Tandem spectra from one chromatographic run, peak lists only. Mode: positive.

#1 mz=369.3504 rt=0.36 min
| 81.070 | 512 |
| 83.086 | 343 |
| 85.101 | 193 |
| 95.086 | 744 |
| 97.101 | 275 |
| 107.085 | 238 |
| 109.101 | 627 |
| 119.086 | 223 |
| 121.101 | 329 |
| 123.117 | 259 |
| 133.101 | 208 |
| 135.117 | 639 |
| 147.117 | 1000 |
| 149.133 | 255 |
| 161.132 | 694 |
| 175.148 | 346 |
| 215.179 | 195 |
| 243.211 | 204 |

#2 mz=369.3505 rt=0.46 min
| 81.070 | 507 |
| 83.086 | 339 |
| 85.101 | 238 |
| 93.070 | 218 |
| 95.086 | 716 |
| 97.101 | 242 |
| 107.086 | 260 |
| 109.101 | 740 |
| 121.101 | 259 |
| 123.117 | 319 |
| 133.101 | 301 |
| 135.117 | 751 |
| 147.117 | 1000 |
| 149.135 | 227 |
| 161.133 | 814 |
| 175.149 | 392 |
| 189.164 | 228 |
| 215.180 | 242 |

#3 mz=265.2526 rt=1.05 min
| 81.070 | 793 |
| 83.086 | 485 |
| 85.102 | 190 |
| 93.071 | 205 |
| 95.086 | 1000 |
| 97.101 | 445 |
| 105.071 | 157 |
| 107.086 | 226 |
| 109.101 | 585 |
| 111.118 | 184 |
| 121.103 | 206 |
| 123.118 | 276 |
| 135.118 | 276 |
| 137.134 | 95 |
| 149.134 | 174 |
| 237.912 | 249 |
| 247.245 | 247 |
| 265.256 | 553 |

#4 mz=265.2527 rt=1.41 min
| 81.070 | 755 |
| 83.086 | 376 |
| 85.102 | 208 |
| 93.071 | 229 |
| 95.086 | 1000 |
| 97.101 | 478 |
| 107.087 | 226 |
| 109.101 | 534 |
| 119.086 | 105 |
| 121.101 | 368 |
| 123.118 | 231 |
| 133.102 | 113 |
| 135.118 | 296 |
| 149.134 | 259 |
| 231.213 | 111 |
| 237.912 | 215 |
| 247.244 | 158 |
| 249.187 | 98 |

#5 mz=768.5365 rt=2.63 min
| 84.081 | 243 |
| 102.092 | 38 |
| 123.118 | 48 |
| 166.161 | 130 |
| 184.169 | 1000 |
| 185.175 | 59 |
| 202.110 | 127 |
| 245.152 | 42 |
| 284.004 | 32 |
| 285.186 | 160 |
| 302.199 | 61 |
| 367.260 | 35 |
| 385.271 | 205 |
| 447.252 | 34 |
| 467.348 | 204 |
| 468.354 | 32 |
| 668.463 | 42 |
| 768.536 | 807 |

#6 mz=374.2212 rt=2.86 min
| 77.006 | 138 |
| 89.060 | 28 |
| 95.016 | 714 |
| 96.016 | 18 |
| 121.033 | 67 |
| 145.068 | 1000 |
| 146.070 | 103 |
| 147.047 | 410 |
| 148.050 | 25 |
| 165.060 | 58 |
| 189.094 | 281 |
| 190.098 | 30 |
| 191.076 | 74 |
| 233.121 | 160 |
| 311.193 | 26 |
| 321.173 | 232 |
| 322.181 | 31 |
| 334.734 | 17 |

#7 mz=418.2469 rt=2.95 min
| 77.006 | 132 |
| 95.016 | 833 |
| 96.017 | 43 |
| 113.028 | 36 |
| 121.032 | 130 |
| 145.068 | 598 |
| 146.072 | 51 |
| 147.047 | 1000 |
| 148.051 | 80 |
| 165.058 | 159 |
| 189.094 | 299 |
| 190.098 | 35 |
| 191.074 | 141 |
| 233.124 | 45 |
| 235.100 | 114 |
| 277.150 | 21 |
| 365.198 | 199 |
| 366.209 | 60 |

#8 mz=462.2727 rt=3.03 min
| 77.006 | 105 |
| 89.061 | 45 |
| 95.016 | 608 |
| 96.016 | 26 |
| 113.028 | 24 |
| 121.031 | 114 |
| 133.087 | 19 |
| 145.068 | 305 |
| 146.072 | 25 |
| 147.047 | 1000 |
| 148.049 | 84 |
| 165.058 | 163 |
| 189.094 | 134 |
| 191.073 | 243 |
| 192.076 | 38 |
| 235.103 | 44 |
| 409.224 | 75 |
| 410.237 | 27 |

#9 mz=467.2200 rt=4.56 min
| 89.060 | 25 |
| 165.033 | 29 |
| 175.017 | 32 |
| 243.162 | 26 |
| 275.071 | 19 |
| 331.130 | 151 |
| 377.095 | 60 |
| 387.195 | 41 |
| 395.108 | 80 |
| 411.112 | 39 |
| 411.163 | 1000 |
| 412.166 | 189 |
| 413.176 | 19 |
| 421.225 | 63 |
| 433.156 | 21 |
| 451.167 | 237 |
| 452.176 | 36 |
| 467.224 | 200 |

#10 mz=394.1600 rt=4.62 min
| 259.174 | 45 |
| 337.030 | 11 |
| 353.135 | 27 |
| 356.124 | 30 |
| 371.143 | 1000 |
| 372.147 | 218 |
| 373.139 | 385 |
| 394.164 | 26 |

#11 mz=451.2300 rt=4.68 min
| 81.071 | 832 |
| 83.050 | 687 |
| 83.086 | 678 |
| 97.102 | 752 |
| 155.072 | 681 |
| 210.190 | 527 |
| 217.110 | 675 |
| 219.213 | 539 |
| 237.224 | 614 |
| 330.328 | 544 |
| 331.134 | 745 |
| 366.169 | 1000 |
| 371.139 | 621 |
| 395.104 | 678 |
| 395.173 | 990 |

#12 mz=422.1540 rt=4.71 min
| 89.061 | 17 |
| 97.102 | 17 |
| 126.054 | 21 |
| 209.194 | 17 |
| 212.935 | 15 |
| 240.232 | 147 |
| 248.815 | 15 |
| 262.217 | 29 |
| 307.277 | 53 |
| 355.149 | 292 |
| 356.158 | 63 |
| 365.278 | 235 |
| 371.149 | 46 |
| 372.149 | 17 |
| 381.136 | 62 |
| 381.247 | 49 |
| 399.138 | 1000 |
| 400.143 | 254 |

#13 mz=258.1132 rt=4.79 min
| 95.034 | 1000 |
| 96.037 | 42 |
| 108.042 | 238 |
| 122.057 | 36 |
| 127.024 | 191 |
| 136.073 | 174 |
| 137.081 | 220 |
| 150.089 | 525 |
| 151.093 | 43 |
| 152.068 | 610 |
| 153.071 | 50 |
| 164.105 | 35 |
| 169.071 | 141 |
| 178.120 | 223 |
| 194.115 | 313 |
| 195.118 | 38 |
| 211.118 | 83 |
| 258.113 | 732 |

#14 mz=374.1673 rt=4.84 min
| 95.086 | 21 |
| 102.092 | 20 |
| 144.983 | 21 |
| 202.108 | 27 |
| 235.976 | 22 |
| 269.182 | 35 |
| 287.193 | 29 |
| 311.190 | 25 |
| 315.135 | 120 |
| 316.139 | 33 |
| 333.140 | 888 |
| 334.144 | 197 |
| 335.142 | 26 |
| 351.151 | 1000 |
| 352.162 | 172 |
| 353.153 | 46 |
| 369.163 | 167 |
| 370.168 | 23 |

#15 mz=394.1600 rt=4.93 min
| 353.133 | 40 |
| 355.134 | 11 |
| 356.120 | 41 |
| 371.078 | 27 |
| 371.143 | 1000 |
| 372.104 | 12 |
| 372.147 | 273 |
| 373.139 | 500 |

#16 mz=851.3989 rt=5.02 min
| 86.097 | 52 |
| 125.001 | 12 |
| 184.073 | 363 |
| 303.125 | 12 |
| 437.109 | 27 |
| 437.193 | 1000 |
| 438.141 | 11 |
| 438.197 | 299 |
| 439.210 | 32 |

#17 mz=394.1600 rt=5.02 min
| 353.140 | 38 |
| 355.131 | 19 |
| 356.120 | 43 |
| 358.120 | 17 |
| 371.078 | 26 |
| 371.143 | 1000 |
| 372.104 | 17 |
| 372.147 | 265 |
| 373.139 | 463 |

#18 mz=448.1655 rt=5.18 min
| 83.049 | 88 |
| 119.085 | 17 |
| 133.065 | 244 |
| 134.068 | 23 |
| 147.117 | 23 |
| 150.032 | 44 |
| 162.031 | 233 |
| 227.047 | 28 |
| 260.008 | 55 |
| 279.122 | 17 |
| 297.133 | 26 |
| 307.010 | 17 |
| 336.039 | 150 |
| 337.044 | 17 |
| 392.102 | 576 |
| 393.106 | 119 |
| 409.175 | 1000 |
| 448.165 | 120 |

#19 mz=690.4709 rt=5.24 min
| 89.060 | 11 |
| 102.056 | 13 |
| 122.081 | 135 |
| 256.267 | 11 |
| 268.268 | 44 |
| 286.275 | 49 |
| 302.272 | 28 |
| 303.277 | 25 |
| 304.251 | 48 |
| 304.284 | 1000 |
| 305.287 | 200 |
| 357.150 | 13 |
| 435.184 | 44 |
| 436.185 | 11 |
| 437.193 | 272 |

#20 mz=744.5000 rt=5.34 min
| 119.086 | 452 |
| 120.090 | 43 |
| 135.080 | 104 |
| 264.268 | 151 |
| 292.264 | 67 |
| 294.248 | 51 |
| 294.278 | 1000 |
| 295.283 | 195 |
| 312.289 | 183 |
| 313.297 | 42 |
| 330.301 | 235 |
| 331.309 | 42 |
| 332.322 | 48 |
| 349.119 | 51 |
| 437.200 | 53 |
| 447.355 | 45 |
| 477.159 | 89 |
| 506.394 | 40 |

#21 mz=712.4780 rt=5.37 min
| 81.070 | 36 |
| 83.086 | 11 |
| 93.070 | 16 |
| 95.086 | 42 |
| 97.102 | 11 |
| 109.102 | 30 |
| 119.085 | 91 |
| 121.103 | 25 |
| 250.253 | 68 |
| 262.253 | 53 |
| 280.221 | 31 |
| 280.263 | 1000 |
| 281.237 | 10 |
| 281.266 | 216 |
| 282.278 | 11 |
| 298.273 | 118 |
| 299.281 | 20 |
| 437.200 | 31 |

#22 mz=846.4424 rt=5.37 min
| 83.049 | 12 |
| 85.029 | 11 |
| 91.054 | 14 |
| 107.085 | 50 |
| 111.044 | 18 |
| 119.085 | 1000 |
| 120.089 | 91 |
| 129.054 | 35 |
| 133.065 | 18 |
| 135.080 | 299 |
| 136.084 | 29 |
| 147.065 | 30 |
| 281.138 | 50 |
| 415.211 | 135 |
| 416.215 | 38 |

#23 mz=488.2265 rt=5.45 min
| 119.085 | 133 |
| 135.082 | 17 |
| 365.154 | 45 |
| 366.155 | 14 |
| 383.166 | 20 |
| 401.166 | 164 |
| 402.170 | 42 |
| 419.100 | 32 |
| 419.124 | 38 |
| 419.177 | 1000 |
| 420.181 | 258 |
| 421.177 | 60 |
| 424.183 | 30 |
| 437.188 | 211 |
| 438.192 | 50 |
| 439.195 | 19 |
| 442.193 | 181 |
| 443.196 | 45 |

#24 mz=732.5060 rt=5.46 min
| 81.071 | 13 |
| 95.085 | 20 |
| 119.087 | 11 |
| 252.269 | 16 |
| 264.268 | 22 |
| 270.279 | 23 |
| 282.279 | 169 |
| 283.282 | 36 |
| 300.289 | 193 |
| 301.224 | 13 |
| 301.292 | 40 |
| 318.248 | 41 |
| 318.266 | 49 |
| 318.300 | 1000 |
| 319.303 | 219 |
| 320.312 | 13 |
| 437.193 | 88 |
| 438.196 | 15 |

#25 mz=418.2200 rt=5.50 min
| 91.054 | 26 |
| 92.058 | 13 |
| 107.086 | 25 |
| 108.089 | 15 |
| 119.086 | 1000 |
| 120.089 | 687 |
| 121.092 | 182 |
| 133.066 | 23 |
| 135.080 | 45 |
| 136.084 | 29 |
| 237.164 | 15 |

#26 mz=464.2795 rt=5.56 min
| 79.054 | 16 |
| 83.086 | 44 |
| 97.101 | 134 |
| 99.044 | 15 |
| 107.086 | 42 |
| 125.096 | 166 |
| 126.099 | 16 |
| 135.080 | 19 |
| 171.102 | 17 |
| 189.112 | 45 |
| 194.096 | 34 |
| 197.117 | 20 |
| 215.128 | 1000 |
| 216.131 | 130 |
| 220.112 | 45 |
| 271.190 | 582 |
| 272.193 | 109 |
| 464.280 | 846 |

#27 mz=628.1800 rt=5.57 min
| 83.049 | 194 |
| 89.060 | 25 |
| 141.071 | 23 |
| 147.117 | 122 |
| 163.018 | 73 |
| 199.171 | 30 |
| 214.256 | 72 |
| 239.048 | 26 |
| 260.994 | 46 |
| 287.271 | 19 |
| 392.996 | 26 |
| 423.001 | 284 |
| 499.036 | 24 |
| 555.094 | 513 |
| 556.097 | 141 |
| 611.158 | 1000 |
| 612.161 | 338 |
| 613.170 | 53 |

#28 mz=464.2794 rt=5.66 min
| 83.086 | 40 |
| 97.101 | 112 |
| 107.087 | 41 |
| 125.096 | 147 |
| 135.082 | 18 |
| 189.113 | 54 |
| 194.099 | 36 |
| 215.099 | 35 |
| 215.128 | 1000 |
| 216.131 | 133 |
| 220.116 | 56 |
| 271.163 | 32 |
| 271.190 | 670 |
| 272.194 | 141 |
| 361.179 | 35 |
| 379.185 | 14 |
| 419.185 | 53 |
| 464.280 | 964 |

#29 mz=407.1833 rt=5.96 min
| 86.097 | 7 |
| 109.102 | 5 |
| 110.073 | 15 |
| 126.024 | 23 |
| 132.102 | 69 |
| 156.079 | 8 |
| 184.074 | 49 |
| 224.073 | 9 |
| 264.272 | 8 |
| 273.111 | 11 |
| 309.154 | 7 |
| 318.205 | 33 |
| 319.211 | 17 |
| 339.194 | 14 |
| 341.212 | 22 |
| 349.184 | 23 |
| 407.183 | 1000 |

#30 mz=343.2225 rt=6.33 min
| 81.070 | 28 |
| 95.086 | 31 |
| 105.033 | 24 |
| 109.101 | 23 |
| 135.044 | 24 |
| 163.076 | 34 |
| 197.012 | 31 |
| 240.232 | 72 |
| 253.075 | 50 |
| 271.084 | 30 |
| 279.053 | 31 |
| 284.293 | 22 |
| 297.064 | 137 |
| 298.066 | 23 |
| 301.141 | 671 |
| 302.144 | 678 |
| 303.146 | 105 |
| 343.223 | 1000 |

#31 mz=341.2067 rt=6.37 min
| 81.070 | 14 |
| 95.085 | 15 |
| 155.143 | 30 |
| 245.078 | 10 |
| 297.064 | 17 |
| 301.141 | 1000 |
| 302.144 | 140 |
| 341.207 | 742 |

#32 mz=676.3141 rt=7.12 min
| 89.060 | 20 |
| 133.088 | 11 |
| 181.029 | 12 |
| 283.263 | 23 |
| 378.186 | 12 |
| 408.199 | 9 |
| 481.270 | 8 |
| 676.314 | 1000 |

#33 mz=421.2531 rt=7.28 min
| 81.070 | 19 |
| 87.044 | 30 |
| 89.060 | 12 |
| 90.977 | 687 |
| 95.086 | 16 |
| 121.101 | 13 |
| 135.117 | 15 |
| 137.019 | 11 |
| 184.074 | 13 |
| 301.209 | 26 |
| 353.266 | 1000 |
| 354.270 | 253 |
| 355.271 | 25 |
| 375.248 | 18 |
| 399.138 | 20 |

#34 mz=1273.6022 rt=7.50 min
| 83.049 | 87 |
| 147.117 | 104 |
| 239.047 | 80 |
| 337.023 | 460 |
| 338.026 | 52 |
| 393.086 | 278 |
| 394.089 | 43 |
| 413.055 | 28 |
| 469.117 | 151 |
| 470.120 | 36 |
| 525.180 | 514 |
| 526.183 | 122 |
| 581.242 | 1000 |
| 582.246 | 309 |
| 583.249 | 30 |
| 637.305 | 675 |
| 638.308 | 242 |
| 639.311 | 27 |

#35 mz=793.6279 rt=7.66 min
| 81.019 | 592 |
| 94.026 | 214 |
| 136.073 | 64 |
| 150.089 | 93 |
| 164.105 | 92 |
| 178.120 | 106 |
| 192.136 | 78 |
| 206.152 | 108 |
| 220.167 | 62 |
| 221.175 | 483 |
| 222.180 | 97 |
| 236.162 | 262 |
| 248.162 | 59 |
| 250.177 | 1000 |
| 251.181 | 139 |
| 266.172 | 344 |
| 362.302 | 97 |
| 406.293 | 97 |

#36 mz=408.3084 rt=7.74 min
| 81.019 | 1000 |
| 94.026 | 414 |
| 108.042 | 102 |
| 122.058 | 71 |
| 136.073 | 106 |
| 150.089 | 156 |
| 164.105 | 160 |
| 178.120 | 178 |
| 192.136 | 119 |
| 206.152 | 141 |
| 220.167 | 55 |
| 221.175 | 266 |
| 222.179 | 47 |
| 236.162 | 91 |
| 248.162 | 63 |
| 250.178 | 752 |
| 251.181 | 128 |
| 266.172 | 124 |

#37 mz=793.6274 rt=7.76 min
| 81.019 | 823 |
| 94.026 | 290 |
| 108.042 | 77 |
| 136.073 | 86 |
| 150.089 | 135 |
| 164.105 | 140 |
| 178.120 | 139 |
| 192.136 | 108 |
| 206.152 | 139 |
| 220.167 | 120 |
| 221.175 | 567 |
| 222.180 | 98 |
| 236.162 | 324 |
| 248.162 | 74 |
| 250.178 | 1000 |
| 251.181 | 134 |
| 266.172 | 266 |
| 362.303 | 110 |

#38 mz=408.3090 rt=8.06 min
| 86.096 | 11 |
| 89.042 | 45 |
| 116.053 | 794 |
| 117.056 | 31 |
| 128.143 | 28 |
| 130.068 | 17 |
| 172.115 | 1000 |
| 173.119 | 81 |
| 204.087 | 243 |
| 205.090 | 21 |

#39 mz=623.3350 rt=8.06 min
| 135.044 | 330 |
| 136.047 | 28 |
| 161.096 | 29 |
| 225.089 | 61 |
| 226.092 | 10 |
| 283.262 | 17 |
| 291.098 | 132 |
| 292.102 | 21 |
| 317.151 | 23 |
| 355.225 | 39 |
| 356.230 | 11 |
| 437.209 | 22 |
| 467.220 | 67 |
| 468.222 | 21 |
| 493.195 | 15 |
| 511.209 | 47 |
| 512.213 | 13 |
| 623.334 | 1000 |

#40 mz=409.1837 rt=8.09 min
| 89.042 | 34 |
| 116.053 | 698 |
| 117.056 | 37 |
| 118.049 | 22 |
| 128.143 | 22 |
| 130.068 | 11 |
| 172.115 | 1000 |
| 173.119 | 109 |
| 174.111 | 30 |
| 204.087 | 214 |
| 205.090 | 25 |
| 206.083 | 14 |

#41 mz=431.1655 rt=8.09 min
| 116.053 | 444 |
| 117.057 | 21 |
| 118.048 | 13 |
| 119.086 | 24 |
| 172.115 | 433 |
| 173.119 | 45 |
| 174.111 | 14 |
| 204.088 | 31 |
| 227.077 | 1000 |
| 228.080 | 122 |
| 229.072 | 59 |
| 245.088 | 45 |
| 268.103 | 13 |
| 431.165 | 179 |

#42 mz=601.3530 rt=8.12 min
| 121.065 | 76 |
| 135.044 | 759 |
| 136.047 | 62 |
| 147.117 | 34 |
| 159.044 | 58 |
| 161.060 | 57 |
| 161.096 | 238 |
| 189.055 | 1000 |
| 190.058 | 117 |
| 215.107 | 650 |
| 216.110 | 102 |
| 256.109 | 473 |
| 257.112 | 93 |
| 295.096 | 493 |
| 296.099 | 101 |
| 321.148 | 145 |
| 322.151 | 35 |
| 471.216 | 57 |

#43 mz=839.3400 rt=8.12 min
| 86.097 | 31 |
| 116.053 | 242 |
| 146.982 | 30 |
| 172.115 | 320 |
| 173.118 | 24 |
| 184.073 | 224 |
| 204.089 | 26 |
| 227.077 | 1000 |
| 228.081 | 90 |
| 229.073 | 47 |
| 245.088 | 61 |
| 431.165 | 734 |
| 432.168 | 181 |
| 433.162 | 70 |
| 655.616 | 20 |
| 771.650 | 21 |
| 779.616 | 27 |
| 780.602 | 15 |

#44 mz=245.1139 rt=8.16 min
| 89.042 | 31 |
| 110.073 | 28 |
| 112.088 | 21 |
| 116.053 | 320 |
| 117.058 | 20 |
| 120.082 | 19 |
| 124.087 | 452 |
| 128.145 | 28 |
| 148.089 | 24 |
| 163.100 | 20 |
| 165.115 | 21 |
| 172.116 | 215 |
| 173.121 | 21 |
| 176.109 | 20 |
| 189.051 | 64 |
| 204.088 | 196 |
| 205.094 | 20 |
| 245.114 | 1000 |

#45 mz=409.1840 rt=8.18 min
| 81.019 | 11 |
| 81.070 | 15 |
| 89.042 | 40 |
| 95.086 | 19 |
| 109.101 | 14 |
| 116.053 | 765 |
| 117.057 | 36 |
| 118.049 | 22 |
| 118.068 | 12 |
| 128.143 | 29 |
| 130.069 | 18 |
| 172.116 | 1000 |
| 173.119 | 106 |
| 174.111 | 27 |
| 204.088 | 210 |
| 205.091 | 27 |
| 206.083 | 16 |
| 392.390 | 13 |

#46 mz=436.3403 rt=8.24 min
| 81.019 | 1000 |
| 94.026 | 676 |
| 108.042 | 154 |
| 122.058 | 76 |
| 136.073 | 195 |
| 150.089 | 257 |
| 164.105 | 210 |
| 178.120 | 152 |
| 192.136 | 251 |
| 206.152 | 307 |
| 220.167 | 179 |
| 234.183 | 169 |
| 249.206 | 168 |
| 264.193 | 210 |
| 276.193 | 76 |
| 278.209 | 940 |
| 279.212 | 194 |
| 294.204 | 200 |

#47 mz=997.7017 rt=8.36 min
| 997.701 | 1000 |

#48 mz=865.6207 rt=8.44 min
| 797.680 | 7 |
| 865.622 | 1000 |

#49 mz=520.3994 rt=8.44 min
| 81.070 | 13 |
| 83.085 | 10 |
| 85.101 | 17 |
| 95.085 | 11 |
| 109.101 | 10 |
| 121.101 | 15 |
| 135.117 | 15 |
| 199.037 | 15 |
| 237.146 | 10 |
| 254.248 | 1000 |
| 255.251 | 194 |
| 266.248 | 12 |
| 267.157 | 40 |
| 280.261 | 13 |
| 452.409 | 31 |
| 453.414 | 13 |
| 481.284 | 76 |
| 520.398 | 603 |

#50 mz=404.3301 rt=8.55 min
| 149.025 | 12 |
| 194.096 | 172 |
| 195.100 | 29 |
| 404.331 | 1000 |

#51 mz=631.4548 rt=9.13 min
| 236.237 | 8 |
| 264.268 | 12 |
| 321.245 | 5 |
| 345.204 | 53 |
| 346.207 | 14 |
| 361.199 | 16 |
| 403.245 | 148 |
| 404.249 | 46 |
| 631.454 | 1000 |

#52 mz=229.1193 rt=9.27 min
| 81.045 | 34 |
| 106.040 | 115 |
| 110.072 | 48 |
| 122.071 | 48 |
| 146.071 | 54 |
| 147.068 | 349 |
| 147.081 | 153 |
| 148.075 | 36 |
| 148.088 | 61 |
| 149.082 | 78 |
| 161.084 | 51 |
| 163.098 | 49 |
| 187.098 | 358 |
| 188.108 | 1000 |
| 189.112 | 149 |
| 190.111 | 50 |
| 202.112 | 37 |
| 206.106 | 44 |

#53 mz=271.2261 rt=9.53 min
| 81.070 | 732 |
| 83.086 | 442 |
| 85.101 | 225 |
| 95.085 | 1000 |
| 97.102 | 396 |
| 107.086 | 176 |
| 109.101 | 730 |
| 110.071 | 181 |
| 111.117 | 200 |
| 121.101 | 322 |
| 123.117 | 393 |
| 135.117 | 263 |
| 137.132 | 198 |
| 147.119 | 152 |
| 149.133 | 171 |
| 161.133 | 179 |
| 217.195 | 353 |
| 235.206 | 216 |

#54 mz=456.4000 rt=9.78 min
| 81.071 | 27 |
| 83.086 | 11 |
| 85.029 | 1000 |
| 85.102 | 10 |
| 86.032 | 53 |
| 95.086 | 40 |
| 97.102 | 14 |
| 105.071 | 11 |
| 107.086 | 14 |
| 109.102 | 31 |
| 119.087 | 41 |
| 144.103 | 26 |
| 339.331 | 11 |
| 397.331 | 53 |
| 398.338 | 13 |
| 447.354 | 15 |
| 456.404 | 516 |

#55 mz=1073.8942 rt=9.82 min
| 285.247 | 39 |
| 535.433 | 552 |
| 536.437 | 220 |
| 537.449 | 13 |
| 560.511 | 31 |
| 561.365 | 34 |
| 561.448 | 1000 |
| 562.452 | 364 |
| 563.467 | 44 |
| 782.858 | 10 |
| 1008.815 | 14 |

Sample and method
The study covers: Homo sapiens, Propionibacterium acnes
Instrument: Q Exactive
Preparation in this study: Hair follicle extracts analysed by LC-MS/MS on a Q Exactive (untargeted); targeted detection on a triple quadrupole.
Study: hair follicles propimycin detection
